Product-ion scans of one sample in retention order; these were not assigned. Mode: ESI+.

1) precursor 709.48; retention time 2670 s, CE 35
579.24  3, 595.63  2, 596.70  20, 597.47  100, 691.55  3

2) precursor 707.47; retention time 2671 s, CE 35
521.49  4, 539.42  2, 577.65  2, 595.53  100, 609.43  3, 613.65  4
689.51  3

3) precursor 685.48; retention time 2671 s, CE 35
251.25  28, 279.14  64, 289.44  26, 502.39  60, 573.61  63, 587.67  100
591.44  40, 605.40  86, 639.27  44, 667.72  81

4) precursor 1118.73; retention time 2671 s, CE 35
764.33  20, 796.39  18, 834.06  35, 930.49  27, 993.57  29, 1008.22  22
1008.90  54, 1034.62  14, 1090.35  25, 1091.49  100

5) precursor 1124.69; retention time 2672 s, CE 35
863.58  3, 994.49  6, 995.57  6, 1038.62  4, 1065.67  75, 1066.65  100
1095.61  3, 1096.73  3, 1105.65  15, 1106.65  25

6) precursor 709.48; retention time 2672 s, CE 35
596.43  7, 597.43  100, 691.23  2

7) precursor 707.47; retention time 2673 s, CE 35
447.24  2, 453.42  4, 469.08  2, 521.39  3, 539.52  5, 573.73  2
577.60  3, 595.47  100, 613.73  13

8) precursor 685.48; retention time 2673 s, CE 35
274.96  93, 335.23  45, 341.02  62, 371.25  45, 399.65  47, 499.64  44
587.26  85, 608.59  74, 625.80  100, 667.21  42

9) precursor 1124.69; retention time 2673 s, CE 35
994.58  9, 995.72  7, 1037.60  3, 1038.69  3, 1065.65  100, 1066.65  93
1095.62  3, 1096.63  3, 1105.67  22, 1106.67  23

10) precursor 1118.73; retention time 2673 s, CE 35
723.21  13, 794.77  14, 796.54  23, 962.45  70, 1013.58  23, 1033.16  45
1034.53  12, 1090.95  100, 1091.74  99, 1101.57  20

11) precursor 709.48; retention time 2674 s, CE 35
597.42  100, 691.27  2

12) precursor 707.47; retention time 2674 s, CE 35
503.48  2, 521.36  2, 577.33  2, 595.42  100, 613.64  5

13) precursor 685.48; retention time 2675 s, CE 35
195.22  25, 317.23  100, 347.38  23, 426.56  35, 429.34  51, 573.44  99
587.41  98, 601.38  56, 605.67  39, 657.53  27

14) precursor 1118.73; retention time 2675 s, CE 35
345.57  21, 601.44  16, 633.27  19, 722.68  45, 779.34  18, 782.59  13
877.48  21, 973.57  13, 1008.66  28, 1091.66  100

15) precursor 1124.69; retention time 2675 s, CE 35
994.58  6, 995.68  8, 1037.66  3, 1038.60  4, 1065.64  66, 1066.62  100
1095.69  2, 1096.69  3, 1105.66  15, 1106.63  24

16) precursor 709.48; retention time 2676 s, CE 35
596.95  37, 597.63  100, 691.42  3

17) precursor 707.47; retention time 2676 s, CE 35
317.42  2, 521.47  4, 595.48  100, 613.56  5, 689.50  3

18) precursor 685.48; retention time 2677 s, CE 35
373.16  27, 499.61  22, 555.53  35, 573.40  52, 587.46  100, 605.87  21
626.72  30, 627.44  22, 638.96  38, 667.66  25

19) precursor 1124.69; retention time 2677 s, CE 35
994.65  5, 995.63  7, 1037.65  2, 1038.66  4, 1065.63  49, 1066.63  100
1095.63  2, 1096.71  4, 1105.66  12, 1106.63  26

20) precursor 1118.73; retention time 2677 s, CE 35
749.46  44, 765.54  52, 779.49  50, 791.61  92, 870.85  41, 905.24  59
1007.60  51, 1008.64  100, 1091.86  98, 1101.65  90

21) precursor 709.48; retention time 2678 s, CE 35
579.52  2, 595.89  3, 596.70  17, 597.48  100, 691.52  3

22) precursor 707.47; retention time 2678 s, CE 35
317.21  2, 521.55  2, 577.53  4, 595.46  100, 613.48  4, 689.44  3

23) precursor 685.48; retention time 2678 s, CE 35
317.43  25, 420.28  20, 461.25  15, 501.02  13, 524.42  16, 573.39  14
587.40  100, 605.56  33, 666.37  29, 667.50  36

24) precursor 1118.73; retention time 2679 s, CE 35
882.72  37, 894.70  24, 960.64  37, 963.07  34, 1005.72  30, 1006.70  50
1008.71  100, 1060.28  34, 1089.81  42, 1091.75  78

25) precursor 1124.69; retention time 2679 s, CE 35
864.49  3, 994.61  6, 995.61  6, 1038.66  4, 1065.63  76, 1066.62  100
1095.63  4, 1096.68  3, 1105.67  18, 1106.65  26

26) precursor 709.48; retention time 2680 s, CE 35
317.39  2, 597.44  100, 691.45  2

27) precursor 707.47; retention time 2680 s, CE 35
521.57  4, 539.54  4, 559.56  3, 577.64  2, 595.51  100, 613.69  7

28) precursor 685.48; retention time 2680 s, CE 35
243.06  52, 275.40  50, 310.14  36, 429.24  84, 431.57  31, 573.56  100
582.56  31, 587.66  62, 626.32  28, 667.48  39

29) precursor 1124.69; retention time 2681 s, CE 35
994.65  7, 995.64  7, 1037.73  4, 1038.61  4, 1065.68  80, 1066.66  100
1095.67  3, 1096.72  4, 1105.70  18, 1106.68  23

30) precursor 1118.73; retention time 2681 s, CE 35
667.27  40, 674.30  47, 682.29  50, 920.58  48, 974.95  75, 1011.70  43
1045.60  61, 1075.74  36, 1091.75  100, 1101.83  53

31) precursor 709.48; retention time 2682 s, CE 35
597.43  100, 691.54  3

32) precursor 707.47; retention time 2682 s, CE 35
521.77  2, 539.39  5, 577.47  3, 595.48  100, 613.57  7, 689.52  2

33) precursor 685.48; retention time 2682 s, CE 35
317.25  65, 349.11  30, 401.20  63, 473.44  53, 543.54  26, 573.51  100
587.49  46, 607.19  25, 626.47  52, 667.24  77

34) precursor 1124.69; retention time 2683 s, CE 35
994.61  7, 995.58  6, 1037.72  3, 1038.66  4, 1065.74  100, 1066.63  94
1095.56  4, 1096.67  4, 1105.68  23, 1106.74  24

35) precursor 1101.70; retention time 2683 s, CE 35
485.30  25, 486.31  7, 607.30  11, 647.26  30, 665.34  100, 891.41  7
892.34  5, 970.52  6, 1043.46  17, 1083.64  27

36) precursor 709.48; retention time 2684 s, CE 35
597.44  100, 691.36  3

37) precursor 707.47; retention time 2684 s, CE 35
317.33  3, 521.33  2, 539.53  3, 577.46  2, 595.57  100, 613.45  3
689.33  2

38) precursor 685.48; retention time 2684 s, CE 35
397.19  22, 524.20  21, 573.35  100, 587.42  25, 605.79  45, 606.80  35
638.51  16, 655.35  28, 666.80  26, 667.71  22

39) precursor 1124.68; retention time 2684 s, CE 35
994.60  6, 995.63  8, 1037.64  3, 1038.69  4, 1065.66  95, 1066.63  100
1095.65  4, 1096.67  4, 1105.67  21, 1106.65  25

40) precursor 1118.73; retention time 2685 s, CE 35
351.27  22, 705.61  19, 763.63  77, 862.62  18, 875.95  41, 946.61  34
948.77  18, 976.72  46, 1090.88  16, 1091.54  100

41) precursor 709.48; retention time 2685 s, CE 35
579.42  4, 596.42  12, 597.47  100, 691.49  2

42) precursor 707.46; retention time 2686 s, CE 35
521.42  4, 559.47  2, 577.59  3, 595.45  100, 613.55  6, 689.31  4

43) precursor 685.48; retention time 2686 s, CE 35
317.19  65, 319.25  56, 361.22  45, 425.18  46, 476.60  37, 572.97  46
573.58  71, 587.68  100, 605.39  31, 625.56  48

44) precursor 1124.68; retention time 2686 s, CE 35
994.56  5, 995.57  8, 1037.65  2, 1038.64  4, 1065.62  68, 1066.62  100
1095.60  2, 1096.61  3, 1105.65  13, 1106.65  27

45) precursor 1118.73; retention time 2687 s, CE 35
521.49  74, 776.49  66, 781.53  84, 957.44  68, 962.24  69, 1008.55  63
1073.48  100, 1089.70  62, 1091.70  95, 1100.81  86

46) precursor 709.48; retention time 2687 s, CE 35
579.49  2, 596.65  17, 597.51  100, 691.37  3

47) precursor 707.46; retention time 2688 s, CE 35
503.39  2, 521.53  3, 559.53  3, 595.46  100, 609.49  2, 613.58  5

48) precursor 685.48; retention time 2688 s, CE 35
195.17  90, 327.36  91, 384.36  56, 429.17  100, 512.48  58, 524.51  89
587.50  58, 607.63  52, 654.52  46, 667.53  68

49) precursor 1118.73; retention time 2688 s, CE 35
505.65  34, 513.30  34, 782.56  56, 962.29  47, 1008.51  33, 1075.31  73
1075.91  55, 1089.95  39, 1091.91  100, 1101.98  55

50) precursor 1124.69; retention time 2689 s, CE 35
994.61  5, 995.61  7, 1037.64  3, 1038.67  4, 1065.67  99, 1066.65  100
1095.58  3, 1096.60  5, 1105.66  24, 1106.67  24

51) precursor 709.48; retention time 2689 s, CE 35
597.42  100

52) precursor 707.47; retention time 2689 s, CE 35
521.56  4, 539.41  4, 559.51  2, 577.50  2, 595.45  100, 613.56  5

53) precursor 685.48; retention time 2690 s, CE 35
275.39  52, 280.24  38, 293.22  38, 317.17  36, 349.58  31, 429.07  38
448.44  50, 573.58  100, 599.42  76, 626.60  36

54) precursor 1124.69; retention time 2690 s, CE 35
994.61  8, 995.63  6, 1037.72  3, 1038.67  4, 1065.70  100, 1066.64  85
1095.66  3, 1096.66  3, 1105.65  22, 1106.66  20

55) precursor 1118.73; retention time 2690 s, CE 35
582.42  30, 765.77  59, 782.71  32, 831.33  46, 962.80  54, 1008.81  100
1089.60  61, 1091.40  78, 1092.09  30, 1100.49  33

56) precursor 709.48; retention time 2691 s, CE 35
317.27  2, 579.51  2, 596.95  29, 597.64  100

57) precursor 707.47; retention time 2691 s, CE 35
539.58  4, 559.46  3, 577.33  2, 595.51  100, 609.43  2, 613.50  5

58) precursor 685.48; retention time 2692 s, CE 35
235.96  7, 331.52  16, 361.54  11, 523.27  14, 524.25  18, 573.49  100
587.61  38, 599.32  16, 653.08  44, 667.57  16

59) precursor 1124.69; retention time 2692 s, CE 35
994.60  8, 995.60  8, 1037.64  3, 1038.65  4, 1065.72  100, 1066.62  100
1095.63  3, 1096.68  3, 1105.68  22, 1106.66  25

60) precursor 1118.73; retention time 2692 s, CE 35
483.53  29, 833.66  37, 914.52  38, 938.56  22, 976.50  33, 1076.01  100
1089.48  73, 1090.91  75, 1091.77  36, 1099.89  45

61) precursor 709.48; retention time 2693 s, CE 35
596.74  11, 597.50  100

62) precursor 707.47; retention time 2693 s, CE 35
395.42  2, 447.44  2, 503.57  5, 521.27  9, 577.59  4, 595.49  100
609.57  3, 613.34  10

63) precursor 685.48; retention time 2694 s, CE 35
333.54  63, 429.27  91, 451.22  47, 471.22  56, 573.48  50, 587.56  100
593.30  51, 605.77  65, 657.90  47, 667.60  62

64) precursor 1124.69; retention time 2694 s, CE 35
994.60  5, 995.61  7, 1037.71  3, 1038.70  5, 1065.65  67, 1066.62  100
1095.70  3, 1096.71  3, 1105.64  13, 1106.64  26

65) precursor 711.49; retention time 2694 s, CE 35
317.66  3, 319.53  4, 598.33  22, 599.51  100, 613.04  3, 616.47  2
640.87  2, 675.46  5, 692.68  2, 693.55  12

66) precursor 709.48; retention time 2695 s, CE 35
597.41  100, 691.55  2

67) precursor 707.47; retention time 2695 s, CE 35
467.86  3, 503.50  4, 573.74  3, 577.78  3, 595.49  100, 609.20  5
613.51  10, 689.36  5

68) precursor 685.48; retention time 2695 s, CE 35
317.33  30, 359.14  18, 447.24  15, 571.84  33, 573.42  100, 597.62  20
628.36  19, 642.39  34, 658.45  26, 667.62  27

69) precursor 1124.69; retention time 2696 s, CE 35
994.67  7, 995.63  6, 1037.70  4, 1038.63  5, 1065.62  100, 1066.62  92
1095.53  3, 1096.62  3, 1105.63  23, 1106.62  24

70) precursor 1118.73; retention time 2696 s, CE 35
572.33  100, 654.37  29, 800.55  36, 876.36  33, 888.60  60, 895.66  37
904.73  26, 909.54  49, 1012.39  23, 1091.52  86

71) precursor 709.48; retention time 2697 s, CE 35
597.41  100, 691.22  2

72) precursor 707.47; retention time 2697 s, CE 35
497.35  3, 521.40  4, 539.48  4, 559.44  3, 577.47  3, 595.56  100
613.48  11, 689.29  3

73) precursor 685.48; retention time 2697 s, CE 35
207.49  35, 262.49  85, 293.67  96, 313.51  42, 367.32  46, 426.46  39
573.36  100, 587.63  52, 626.83  32, 667.30  65

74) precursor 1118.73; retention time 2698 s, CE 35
496.29  100, 641.32  58, 654.66  82, 753.71  71, 920.44  25, 930.62  48
1013.52  87, 1075.87  32, 1089.78  76, 1091.81  35

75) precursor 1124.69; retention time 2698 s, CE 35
994.57  9, 995.66  7, 1037.71  4, 1038.62  4, 1065.68  100, 1066.63  99
1095.63  4, 1096.71  3, 1105.67  24, 1106.62  23

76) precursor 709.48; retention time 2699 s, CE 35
597.39  100, 691.48  2

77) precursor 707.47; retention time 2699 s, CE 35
521.43  4, 539.48  3, 559.80  3, 577.62  2, 595.41  100, 613.53  4
689.42  3

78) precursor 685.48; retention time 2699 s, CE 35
250.24  39, 313.09  25, 320.33  46, 374.31  24, 440.67  14, 473.33  51
573.52  23, 587.43  100, 627.59  30, 667.25  86

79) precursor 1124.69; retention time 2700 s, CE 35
994.58  8, 995.63  6, 1037.65  3, 1038.67  3, 1065.65  100, 1066.65  85
1095.65  4, 1096.67  3, 1105.69  22, 1106.66  24

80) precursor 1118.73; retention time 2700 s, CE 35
644.37  25, 693.55  30, 789.53  31, 828.64  33, 882.54  36, 970.53  28
991.74  25, 1075.66  27, 1090.54  40, 1092.01  100

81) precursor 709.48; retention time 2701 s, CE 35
597.39  100

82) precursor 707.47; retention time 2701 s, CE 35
521.47  2, 577.55  3, 595.46  100, 613.49  4, 689.50  2

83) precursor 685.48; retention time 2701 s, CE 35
251.28  45, 313.28  44, 375.36  65, 469.00  40, 485.64  44, 498.93  45
573.38  98, 587.32  100, 605.50  63, 630.01  73

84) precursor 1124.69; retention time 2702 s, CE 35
994.57  5, 995.57  6, 1037.70  2, 1038.69  3, 1065.68  61, 1066.67  100
1067.55  2, 1096.69  3, 1105.67  15, 1106.64  23

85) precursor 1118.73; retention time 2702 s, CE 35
370.43  50, 795.26  36, 811.80  41, 962.61  26, 990.52  41, 1008.82  36
1023.36  45, 1075.87  28, 1091.74  100, 1101.66  31

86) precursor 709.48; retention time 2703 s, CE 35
596.37  13, 597.45  100

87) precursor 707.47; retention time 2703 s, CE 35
577.49  3, 595.43  100, 613.59  3

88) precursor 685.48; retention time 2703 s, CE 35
213.02  53, 261.43  39, 332.22  41, 343.22  30, 429.42  32, 468.42  32
573.57  82, 587.05  39, 587.73  100, 627.40  52

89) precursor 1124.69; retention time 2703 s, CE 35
994.54  9, 995.69  7, 1037.64  4, 1038.67  4, 1065.69  100, 1066.64  97
1095.65  3, 1096.70  3, 1105.69  24, 1106.69  25

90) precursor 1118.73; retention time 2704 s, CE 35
471.18  26, 589.51  19, 877.30  37, 919.69  27, 962.61  37, 1007.53  24
1075.87  41, 1087.16  28, 1090.81  28, 1091.67  100

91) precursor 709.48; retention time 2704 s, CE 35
596.52  16, 597.49  100, 691.48  3

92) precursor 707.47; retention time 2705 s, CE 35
521.45  3, 595.54  100, 609.63  2, 613.60  7, 689.36  3

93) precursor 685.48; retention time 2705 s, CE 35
261.06  47, 308.58  25, 317.38  22, 418.97  25, 426.12  18, 524.12  20
587.53  100, 591.55  45, 611.35  33, 657.60  34

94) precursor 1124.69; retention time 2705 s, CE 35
994.53  7, 995.61  6, 1037.68  3, 1038.66  4, 1065.66  100, 1066.64  91
1095.58  3, 1096.65  3, 1105.61  23, 1106.62  24

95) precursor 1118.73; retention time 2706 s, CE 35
722.78  23, 896.85  26, 962.42  51, 991.41  25, 1007.34  24, 1070.27  41
1075.93  25, 1091.52  100, 1092.13  73, 1100.41  28

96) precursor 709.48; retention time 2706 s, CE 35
597.44  100, 691.39  2

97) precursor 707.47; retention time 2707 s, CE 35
521.54  2, 539.57  6, 577.40  3, 595.46  100, 609.47  2, 613.62  7
689.40  3

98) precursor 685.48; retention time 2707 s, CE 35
205.20  11, 317.29  42, 334.15  11, 445.38  14, 474.39  24, 545.47  25
552.29  12, 573.57  65, 587.49  100, 605.30  33

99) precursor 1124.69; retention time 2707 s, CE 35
994.61  7, 995.68  7, 1037.71  4, 1038.73  4, 1065.68  96, 1066.64  100
1095.59  4, 1096.56  4, 1105.66  22, 1106.65  24

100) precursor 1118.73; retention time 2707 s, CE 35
587.41  39, 605.49  31, 677.31  63, 875.45  56, 914.64  65, 949.56  44
962.55  44, 1007.29  27, 1008.33  100, 1091.56  79

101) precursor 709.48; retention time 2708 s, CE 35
596.66  20, 597.48  100, 691.38  2

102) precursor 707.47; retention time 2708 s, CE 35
317.36  2, 521.36  4, 539.51  2, 577.54  3, 595.44  100, 613.50  4

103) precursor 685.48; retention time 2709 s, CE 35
228.14  21, 411.37  27, 412.70  22, 487.55  26, 528.14  24, 587.30  100
591.70  40, 605.54  39, 610.98  21, 667.27  85

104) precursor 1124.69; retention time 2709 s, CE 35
994.62  5, 995.60  6, 1037.62  2, 1038.69  5, 1065.67  58, 1066.65  100
1096.64  3, 1105.63  11, 1106.66  26

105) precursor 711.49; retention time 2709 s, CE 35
597.87  3, 599.44  100, 613.52  3, 623.99  2, 693.28  4

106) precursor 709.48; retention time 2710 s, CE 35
597.39  100, 691.39  2

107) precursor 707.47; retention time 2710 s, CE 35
521.41  4, 539.27  2, 577.44  3, 595.46  100, 609.43  2, 613.55  4
689.44  2

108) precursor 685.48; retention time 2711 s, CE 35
261.54  14, 274.39  7, 278.20  7, 317.46  10, 502.75  5, 563.60  10
574.19  10, 587.59  100, 627.49  5, 667.23  24

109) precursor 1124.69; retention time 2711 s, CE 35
898.66  2, 994.58  4, 995.56  9, 1038.77  4, 1065.82  78, 1066.66  100
1095.61  2, 1096.72  4, 1105.72  14, 1106.66  27

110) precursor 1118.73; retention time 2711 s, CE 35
736.30  60, 767.73  39, 794.16  31, 930.39  32, 1007.85  61, 1008.61  98
1049.12  45, 1075.51  54, 1090.40  51, 1091.62  100

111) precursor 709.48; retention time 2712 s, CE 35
597.43  100, 691.37  3

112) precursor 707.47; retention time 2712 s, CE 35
521.44  4, 539.45  4, 559.43  2, 577.36  2, 595.45  100, 613.46  5
689.31  3

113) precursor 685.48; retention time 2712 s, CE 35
279.05  17, 348.59  27, 473.25  28, 502.47  14, 587.58  100, 591.53  34
605.65  15, 626.38  28, 655.26  14, 666.47  17

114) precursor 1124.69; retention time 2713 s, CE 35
863.50  3, 994.59  6, 995.67  6, 1038.67  4, 1065.64  70, 1066.60  100
1095.61  2, 1096.63  4, 1105.83  19, 1106.68  23

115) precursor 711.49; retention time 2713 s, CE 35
428.94  3, 529.18  2, 563.75  5, 568.33  2, 581.18  2, 598.95  32
599.65  100, 614.39  2, 693.36  5, 694.79  2

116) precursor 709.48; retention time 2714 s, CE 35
597.39  100, 691.26  3

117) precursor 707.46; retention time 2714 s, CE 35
539.51  3, 577.49  3, 595.49  100, 613.53  5

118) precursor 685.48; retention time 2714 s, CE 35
261.19  18, 275.24  12, 429.21  18, 437.52  17, 443.50  24, 573.45  36
587.57  100, 605.62  34, 607.16  10, 667.39  18

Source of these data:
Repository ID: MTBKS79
